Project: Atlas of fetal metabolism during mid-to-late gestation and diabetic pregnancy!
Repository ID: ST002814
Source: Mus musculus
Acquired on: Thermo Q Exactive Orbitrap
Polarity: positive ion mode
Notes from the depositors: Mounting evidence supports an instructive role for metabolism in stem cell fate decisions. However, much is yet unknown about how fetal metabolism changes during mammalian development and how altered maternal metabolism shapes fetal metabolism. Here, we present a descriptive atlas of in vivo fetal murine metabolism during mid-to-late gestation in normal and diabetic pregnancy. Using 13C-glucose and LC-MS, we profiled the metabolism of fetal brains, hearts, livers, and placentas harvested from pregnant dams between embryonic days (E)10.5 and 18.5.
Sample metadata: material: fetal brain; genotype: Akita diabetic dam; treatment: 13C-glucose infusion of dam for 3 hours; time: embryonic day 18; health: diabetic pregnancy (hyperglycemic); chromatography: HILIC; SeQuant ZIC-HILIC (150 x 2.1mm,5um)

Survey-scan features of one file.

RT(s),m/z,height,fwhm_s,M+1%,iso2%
673,260.0102,7.8e3,72,-,-
676,204.1229,1.4e4,247,-,-
676,158.9219,9.5e3,66,-,-
676,714.6420,8.4e3,31,-,-
676,232.1649,7.5e3,21,-,-
676,157.0858,6.0e3,31,-,-
676,217.0817,5.6e3,45,-,-
676,202.1437,5.0e3,45,-,-
680,161.1819,4.9e4,24,-,-
680,144.1018,3.8e4,32,-,-
680,161.1057,3.7e4,21,-,-
680,161.0736,3.6e4,31,-,-
680,161.1492,3.5e4,14,-,-
680,340.0186,2.3e4,21,-,-
680,161.1344,1.6e4,31,-,-
680,161.1563,1.1e4,21,-,-
680,89.1078,1.0e4,80,-,-
680,161.1170,7.6e3,21,-,-
680,354.0351,6.8e3,56,-,-
683,372.2155,9.5e4,24,16,-
683,183.1102,6.2e4,24,-,-
683,162.1254,3.3e4,24,-,-
683,205.0923,2.6e4,24,-,-
683,188.1391,1.5e4,21,-,-
683,212.0547,1.4e4,49,-,-
683,242.9990,1.4e4,70,-,-
683,403.9975,1.1e4,24,-,-
683,281.0866,8.9e3,25,-,-
683,281.1279,8.3e3,14,-,-
683,265.1502,8.3e3,17,-,-
683,179.0276,7.4e3,45,-,-
683,440.9614,7.3e3,48,-,-
683,218.1497,6.5e3,17,-,-
683,198.1235,6.3e3,49,-,-
683,123.0072,5.7e3,32,-,-
683,551.9524,5.4e3,21,-,-
683,153.0910,5.2e3,32,-,-
683,170.1286,5.0e3,38,-,-
686,358.0291,1.1e5,21,-,-
686,362.9844,6.4e4,24,-,-
